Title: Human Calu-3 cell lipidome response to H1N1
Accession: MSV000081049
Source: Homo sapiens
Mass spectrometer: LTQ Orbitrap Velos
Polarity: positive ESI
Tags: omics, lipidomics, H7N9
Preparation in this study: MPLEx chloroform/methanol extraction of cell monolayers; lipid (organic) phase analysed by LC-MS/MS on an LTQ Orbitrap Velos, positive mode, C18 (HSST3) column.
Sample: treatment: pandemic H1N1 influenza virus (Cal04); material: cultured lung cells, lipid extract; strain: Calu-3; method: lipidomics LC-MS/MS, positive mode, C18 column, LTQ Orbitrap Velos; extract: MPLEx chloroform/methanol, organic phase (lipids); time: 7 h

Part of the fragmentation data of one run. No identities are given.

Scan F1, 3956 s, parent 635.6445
m/z (Th)	Intensity
266.2642	0.15
267.2697	0.11
617.6885	1.00

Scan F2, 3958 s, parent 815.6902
m/z (Th)	Intensity
183.9732	1.00
797.7363	0.23

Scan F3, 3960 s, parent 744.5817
m/z (Th)	Intensity
184.0097	1.00
603.5790	0.29
684.4760	0.07
725.9591	0.05
726.7202	0.05

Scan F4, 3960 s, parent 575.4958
m/z (Th)	Intensity
93.0688	0.18
95.0844	0.80
97.1000	0.42
107.0842	0.20
109.0998	0.47
111.0791	0.06
111.1155	0.24
121.0996	0.65
123.1153	0.28
135.1150	0.62
137.1307	0.17
149.1304	0.30
151.1460	0.09
153.1252	0.07
163.1459	0.12
165.1616	0.05
177.1612	0.06
219.2075	0.15
237.2180	0.28
247.2386	0.12
265.2490	0.25
575.4956	1.00

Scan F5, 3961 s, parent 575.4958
m/z (Th)	Intensity
121.1497	0.06
123.0993	0.05
135.0713	0.10
149.0427	0.13
151.1560	0.05
153.0776	0.04
163.1350	0.06
219.2136	0.11
237.0840	0.75
247.1734	0.15
265.1902	1.00
266.1931	0.10
293.2307	0.16
319.1114	0.04
321.3123	0.27
323.1395	0.04
339.4174	0.05
501.4799	0.35
502.5773	0.06
519.5256	0.06
557.4319	0.05

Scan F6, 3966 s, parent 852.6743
m/z (Th)	Intensity
183.9925	1.00
526.4722	0.05
564.3892	0.04
711.6765	0.60
729.6154	0.08
792.4843	0.11
793.6630	0.45
808.7946	0.04
809.6523	0.83
810.2582	0.05

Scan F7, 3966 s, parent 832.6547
m/z (Th)	Intensity
184.0706	1.00
185.0741	0.15
186.0750	0.11
691.6401	0.05

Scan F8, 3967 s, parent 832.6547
m/z (Th)	Intensity
184.0620	0.09
689.8087	0.06
690.7711	0.13
691.7125	1.00
814.7794	0.05

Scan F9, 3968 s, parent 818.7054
m/z (Th)	Intensity
184.0348	1.00
185.0833	0.19
320.3573	0.08
404.3632	0.07
508.4324	0.04
524.5452	0.07
536.7084	0.05
566.3069	0.05
590.6480	0.05
606.4190	0.05
607.6340	0.12
651.6780	0.05
672.6666	0.16
694.7422	0.19
757.0697	0.06
759.5781	0.06
760.6984	0.04
777.5919	0.04
801.1177	0.18
801.7844	0.05
802.7032	0.13
809.6964	0.08

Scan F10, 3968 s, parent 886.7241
m/z (Th)	Intensity
400.3468	0.06
475.1931	0.06
564.6748	0.06
577.7831	0.05
590.5369	0.10
604.6569	0.05
605.4727	0.07
622.3333	0.06
677.4454	0.05
680.7365	0.05
685.7694	0.12
688.7719	0.05
701.3588	0.08
755.5560	0.08
803.5029	0.06
804.8533	0.05
827.6532	0.12
830.7449	0.07
843.6887	0.07
867.9215	0.06
869.0831	0.24
886.7302	1.00

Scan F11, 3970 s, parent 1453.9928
m/z (Th)	Intensity
575.4879	0.41
577.7562	0.24
581.8600	0.05
602.7115	0.24
603.6893	0.29
604.6606	0.25
832.4517	0.31
851.4561	0.20
852.7167	1.00
875.4547	0.38
876.4285	0.24
877.7864	0.59
878.6045	0.40
879.4142	0.38
880.1768	0.14
905.4832	0.13
1115.9545	0.12
1389.4403	0.15
1410.0674	0.23
1435.4631	0.50

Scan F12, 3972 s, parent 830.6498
m/z (Th)	Intensity
184.0707	1.00
185.0743	0.19
186.0749	0.05
689.6343	0.20

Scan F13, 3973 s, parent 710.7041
m/z (Th)	Intensity
95.0843	0.51
97.0999	0.15
109.0997	0.36
111.1156	0.10
121.0995	0.16
123.1153	0.15
127.1100	0.25
135.1149	0.17
137.1304	0.17
155.1408	0.19
211.2023	0.13
237.2174	0.10
265.2483	0.18
411.3409	1.00
437.3558	0.39
439.3721	0.71
465.3871	0.74
467.4012	0.11
493.4182	0.41
521.4481	0.69
549.4791	0.62
710.7073	0.09

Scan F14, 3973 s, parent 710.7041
m/z (Th)	Intensity
411.3738	0.86
437.3670	0.37
439.4117	0.69
465.4397	0.60
467.4167	0.10
493.4408	0.37
521.4790	0.73
549.5198	1.00
693.6024	0.34
710.6995	0.11

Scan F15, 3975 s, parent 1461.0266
m/z (Th)	Intensity
576.7557	0.16
601.5655	0.21
602.7051	0.58
603.7192	0.17
637.6324	0.20
841.7625	0.33
859.6646	0.71
860.5127	0.77
867.2404	0.23
871.6429	0.21
872.7859	0.18
880.6166	0.16
885.5200	1.00
897.6139	0.30
900.5753	0.18
1050.6384	0.25
1073.9358	0.19
1123.3931	0.24
1194.3187	0.22
1416.5353	0.18
1424.3311	0.17
1442.3212	0.22

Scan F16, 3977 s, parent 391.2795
m/z (Th)	Intensity
116.1064	0.09
151.1566	0.10
164.9868	0.08
175.2215	0.14
203.1641	0.14
205.1614	0.33
234.0530	0.08
249.2065	0.07
268.2245	0.18
294.3435	1.00
299.3342	0.43
301.2112	0.15
331.1869	0.08
332.2797	0.16
337.3234	0.09
344.9729	0.14
356.2720	0.16
373.0413	0.10
374.3241	0.24
375.2721	0.25
376.0481	0.10
377.1838	0.14

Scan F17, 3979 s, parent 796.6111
m/z (Th)	Intensity
183.9771	0.50
615.7156	0.05
737.5933	1.00
778.8899	0.09

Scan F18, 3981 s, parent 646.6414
m/z (Th)	Intensity
252.2652	0.13
264.2649	1.00
266.2805	0.07
278.2805	0.58
282.2751	0.20
292.2957	0.06
296.2907	0.11

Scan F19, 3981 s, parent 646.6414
m/z (Th)	Intensity
264.2320	0.40
278.2383	0.22
441.3245	0.08
616.6960	0.14
628.6948	1.00

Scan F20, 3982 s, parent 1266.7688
m/z (Th)	Intensity
390.0205	0.25
430.2442	0.21
492.6646	0.28
530.5361	0.33
619.9086	0.33
799.2063	0.30
861.5990	0.24
896.1929	0.30
928.2416	0.38
1015.6492	0.30
1025.9310	0.43
1028.5817	0.23
1040.8622	0.23
1106.8379	0.20
1155.4044	0.40
1183.3164	0.25
1188.8365	0.21
1207.9526	0.25
1211.5947	1.00
1235.8342	0.41
1249.1998	0.43
1250.1863	0.90

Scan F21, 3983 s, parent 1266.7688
m/z (Th)	Intensity
283.1716	0.04
571.2004	0.05
638.8670	0.05
715.7735	0.09
752.6293	0.09
855.7628	0.12
871.2883	0.06
878.8684	0.10
951.1089	0.07
1121.0624	0.06
1126.7417	0.07
1153.7367	0.06
1154.7588	0.11
1183.0669	0.06
1190.7416	0.09
1206.3955	0.06
1207.7296	0.19
1208.9849	0.06
1210.8625	1.00
1234.6998	0.05
1248.2605	0.12
1249.2205	0.27

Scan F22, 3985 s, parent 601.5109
m/z (Th)	Intensity
93.0688	0.26
95.0844	1.00
97.1000	0.30
105.0686	0.08
107.0842	0.24
109.0999	0.63
111.1155	0.13
119.0841	0.10
121.0996	0.45
123.1153	0.34
133.0994	0.15
135.1150	0.38
137.1306	0.16
147.1148	0.10
149.1305	0.22
151.1460	0.09
161.1303	0.11
163.1459	0.14
175.1457	0.10
263.2333	0.17
265.2491	0.22
601.5109	0.65

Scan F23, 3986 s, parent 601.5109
m/z (Th)	Intensity
135.0683	0.08
137.0636	0.09
147.1258	0.07
149.1059	0.09
161.1111	0.09
163.1162	0.15
175.0421	0.10
177.2250	0.07
191.2061	0.07
203.2054	0.07
245.2607	0.14
247.1673	0.13
249.0678	0.10
263.2227	0.67
265.2147	0.80
266.1825	0.06
301.3038	0.06
319.2008	1.00
321.2192	0.52
339.2842	0.08
527.6432	0.16
583.5218	0.06

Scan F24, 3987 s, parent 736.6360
m/z (Th)	Intensity
184.0316	0.05
437.4108	0.80
439.4328	0.51
463.4414	0.07
465.4507	1.00
491.4548	0.30
493.4637	0.08
519.4803	0.11
547.4927	0.53
575.5626	0.92
701.6339	0.08
718.7427	0.04
719.6915	0.34

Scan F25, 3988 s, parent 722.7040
m/z (Th)	Intensity
184.0706	1.00
185.0741	0.26
186.0750	0.10

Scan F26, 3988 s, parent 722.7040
m/z (Th)	Intensity
184.0087	1.00
184.9684	0.30
186.1134	0.10
364.2596	0.09
596.4846	0.05
599.4188	0.07
661.5659	0.04
662.7566	0.09
664.0775	0.06
664.7439	0.08
687.6921	0.06
704.6322	0.28
705.5302	0.76
706.6428	0.13

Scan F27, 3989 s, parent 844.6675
m/z (Th)	Intensity
184.0851	1.00
560.1975	0.05
593.4589	0.05
785.9093	0.07

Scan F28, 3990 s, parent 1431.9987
m/z (Th)	Intensity
604.5490	0.29
635.3524	0.21
766.3652	0.31
833.4792	0.24
838.4481	0.27
847.7903	0.41
854.8624	0.36
878.7074	0.32
907.6475	0.26
963.0728	0.35
992.3667	0.30
1033.8971	0.40
1084.6405	0.38
1085.7854	0.46
1130.2263	0.31
1157.9908	0.32
1160.3624	0.47
1238.0582	0.34
1385.8915	0.63
1387.0549	0.57
1413.3330	0.94
1414.2279	1.00

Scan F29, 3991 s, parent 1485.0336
m/z (Th)	Intensity
601.2756	0.29
603.6013	0.40
851.3781	0.27
876.5908	0.86
883.4791	0.90
884.6237	0.28
885.4425	0.66
897.5106	0.40
898.4877	1.00
899.6139	0.82
907.9047	0.35
936.4738	0.31
1179.8934	0.42
1230.1642	0.45
1246.0199	0.28
1392.3655	0.25
1412.6805	0.33
1424.9417	0.36
1448.5846	0.35
1452.8790	0.29
1467.0890	0.42
1468.1395	0.48

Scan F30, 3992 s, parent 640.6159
m/z (Th)	Intensity
242.1774	0.06
252.1899	0.08
255.2981	0.07
264.2723	0.09
283.2960	0.69
284.2812	0.16
285.2786	0.07
290.0839	0.06
292.3286	0.06
311.2639	0.27
312.3505	0.17
453.3683	0.06
456.8086	0.07
483.5912	0.08
580.8378	0.16
582.5522	0.09
584.3672	0.10
605.4766	0.15
607.8358	0.07
608.4685	0.08
622.5920	0.86
623.4905	1.00
